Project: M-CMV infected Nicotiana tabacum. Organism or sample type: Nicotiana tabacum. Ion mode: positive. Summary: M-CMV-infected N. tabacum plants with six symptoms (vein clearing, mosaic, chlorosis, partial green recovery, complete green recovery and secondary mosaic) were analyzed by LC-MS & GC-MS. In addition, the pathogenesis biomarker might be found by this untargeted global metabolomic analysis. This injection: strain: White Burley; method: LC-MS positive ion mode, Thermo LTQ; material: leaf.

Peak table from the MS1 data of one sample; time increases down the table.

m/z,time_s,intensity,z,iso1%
242.9,120,3.0e5,1,20
194.9,120,1.2e5,-,-
260.2,120,9.1e4,1,18
243.1,120,2.2e5,1,28
334.1,121,1.1e5,-,-
348.0,121,2.7e5,1,17
627.6,121,1.5e5,1,25
184.1,124,9.4e4,-,-
316.4,124,1.5e5,1,19
220.1,126,7.7e5,1,9
461.1,126,9.2e4,1,29
242.1,126,8.2e4,-,-
391.4,126,2.8e5,1,28
265.2,127,9.2e5,1,17
96.1,127,6.0e5,-,-
250.2,129,2.7e5,1,24
229.0,129,8.7e4,-,-
448.4,130,2.7e5,1,23
391.4,131,2.6e5,1,23
475.3,131,1.4e5,1,30
319.3,133,3.8e5,1,18
298.1,134,1.1e5,1,18
306.2,134,9.1e4,-,-
161.1,135,3.6e5,1,17
232.2,135,8.2e4,1,21
210.1,136,1.1e7,1,13
419.2,136,1.6e6,1,28
209.2,136,9.1e5,-,-
418.5,136,5.1e5,-,-
414.1,137,1.1e5,1,26
205.1,137,2.9e6,1,14
409.0,137,2.1e5,1,28
316.3,138,3.0e5,1,19
95.5,138,2.1e5,-,-
265.2,139,2.3e5,1,17
351.2,140,9.6e4,1,23
194.0,141,1.4e5,-,-
295.2,141,8.9e4,-,-
312.1,141,7.8e4,1,16
102.0,142,1.2e5,-,-
300.3,142,1.1e5,-,-
130.1,142,6.7e5,1,12
318.1,142,2.0e5,1,17
195.9,144,1.3e5,-,-
95.5,146,2.3e5,-,-
581.7,148,8.8e4,1,28
355.0,148,4.7e5,1,18
377.2,148,1.2e5,1,20
372.0,149,1.1e6,1,16
371.3,149,2.9e5,-,-
726.9,149,1.0e5,1,31
219.2,149,9.6e4,-,-
95.5,151,2.0e5,-,-
114.0,152,7.3e5,1,8
227.1,152,1.0e5,1,15
597.8,152,7.7e4,-,-
318.0,153,4.9e5,1,14
323.2,153,1.2e5,1,26
96.0,154,7.5e5,-,-
197.0,157,9.4e5,-,-
198.0,157,3.3e5,-,-
500.7,157,9.6e4,1,20
199.0,157,8.5e4,-,-
213.9,157,9.2e4,-,-
404.0,158,3.2e5,1,18
450.2,158,1.7e5,1,21
284.1,158,1.1e5,1,17
169.1,158,3.7e6,-,-
186.0,158,2.2e6,-,-
170.1,158,9.7e5,1,13
187.0,158,6.9e5,1,15
191.1,158,3.7e5,-,-
359.1,158,3.1e5,-,-
360.0,158,2.0e5,1,29
358.4,158,1.5e5,-,-
336.9,158,1.4e5,-,-
192.1,158,9.8e4,1,20
338.0,158,8.2e4,-,-
375.0,159,8.5e4,-,-
254.2,159,8.3e4,1,15
168.1,159,2.7e5,-,-
207.1,160,5.4e5,1,12
185.1,160,9.0e6,-,-
369.0,160,3.2e6,1,21
202.0,160,2.4e6,1,12
368.2,160,9.8e5,-,-
391.0,160,9.0e5,1,22
385.6,160,3.3e5,-,-
623.1,160,1.8e5,1,34
390.2,160,1.9e5,-,-
384.4,160,8.9e4,-,-
344.3,163,8.6e4,1,29
347.3,164,8.6e4,1,33
195.9,165,1.1e5,-,-
95.7,165,4.6e5,-,-
398.2,167,3.0e5,-,-
200.1,167,3.0e7,1,10
202.1,167,9.6e6,1,10
398.9,167,1.1e6,1,31
400.9,167,7.3e5,1,21
272.9,167,1.1e5,1,15
231.7,167,8.9e4,-,-
222.1,167,1.3e5,1,18
477.7,167,1.0e5,-,-
406.1,169,4.7e5,1,22
411.4,169,1.8e5,1,13
370.1,169,1.7e5,1,20
430.4,169,1.1e5,1,31
169.1,170,2.3e5,-,-
312.1,170,1.1e5,1,20
293.1,173,1.4e5,1,16
356.1,173,8.7e4,1,29
96.0,173,1.0e6,-,-
288.1,173,9.2e5,1,16
388.3,173,9.5e4,-,-
420.2,174,9.4e4,1,32
219.2,174,2.4e5,1,20
312.2,175,1.8e5,1,18
700.1,175,1.7e5,1,30
217.2,175,1.5e5,-,-
445.3,176,1.6e5,1,22
423.2,176,1.6e5,1,22
95.6,177,4.3e5,-,-
404.1,177,9.6e4,1,29
377.3,178,2.7e5,1,20
262.9,178,1.1e5,1,13
124.1,178,8.1e4,-,-
488.0,179,1.1e5,-,-
268.1,179,8.7e4,1,15
244.0,180,7.8e6,1,14
246.1,180,7.6e6,1,10
488.7,180,4.1e5,1,30
490.8,180,2.1e5,1,18
486.9,180,1.7e5,-,-
630.0,180,9.1e4,1,40
387.0,181,1.9e5,1,29
409.3,181,1.2e5,1,21
403.8,181,9.7e4,-,-
464.2,181,8.1e4,1,29
197.1,182,6.1e5,-,-
198.1,182,1.9e5,-,-
213.9,182,1.5e5,1,22
212.9,182,1.3e5,-,-
219.2,182,1.0e5,-,-
519.2,182,8.0e4,1,38
196.1,182,6.5e5,-,-
432.4,182,9.3e4,1,23
218.1,182,9.2e4,-,-
195.2,183,8.6e4,-,-
406.1,183,1.2e6,1,14
411.4,183,2.2e5,1,24
209.3,183,9.6e4,-,-
96.1,184,1.0e6,-,-
370.0,185,3.4e5,1,16
375.3,185,8.1e4,1,18
337.2,185,8.7e4,1,23
182.2,187,7.8e4,-,-
267.9,189,8.8e4,-,-
537.1,189,3.7e5,1,45
201.2,189,1.8e5,-,-
553.6,190,1.2e5,1,27
559.4,190,1.0e5,1,33
432.1,190,1.4e5,-,-
238.2,191,1.0e5,-,-
193.1,191,9.2e5,1,14
209.9,191,2.7e5,1,15
554.1,191,1.0e5,1,26
688.3,192,1.4e5,1,33
234.1,193,7.4e6,1,11
217.2,193,1.2e6,1,11
704.2,193,7.1e5,1,34
726.4,193,9.1e4,1,28
139.1,193,8.0e4,1,14
455.1,194,6.1e5,1,17
449.7,194,5.3e5,-,-
239.1,194,3.2e5,1,13
188.1,195,1.3e5,-,-
266.1,196,5.2e5,1,12
492.2,196,1.5e5,1,23
271.1,196,1.0e5,1,25
96.0,197,9.6e5,-,-
236.0,198,1.4e6,1,10
241.1,198,1.6e5,-,-
404.1,198,8.8e4,1,25
218.8,198,7.8e4,-,-
374.2,199,1.8e5,1,22
225.1,199,8.4e4,-,-
321.1,200,5.0e5,1,16
338.0,200,2.3e5,1,22
343.2,200,1.8e5,1,21
663.2,200,1.0e5,1,43
95.6,200,3.3e5,-,-
302.2,201,1.9e5,-,-
703.6,201,1.6e5,-,-
688.2,201,1.6e5,1,37
704.2,201,8.7e5,1,39
726.4,201,1.4e5,1,42
321.2,203,3.5e5,1,19
343.3,203,1.0e5,1,26
105.9,203,8.5e4,-,-
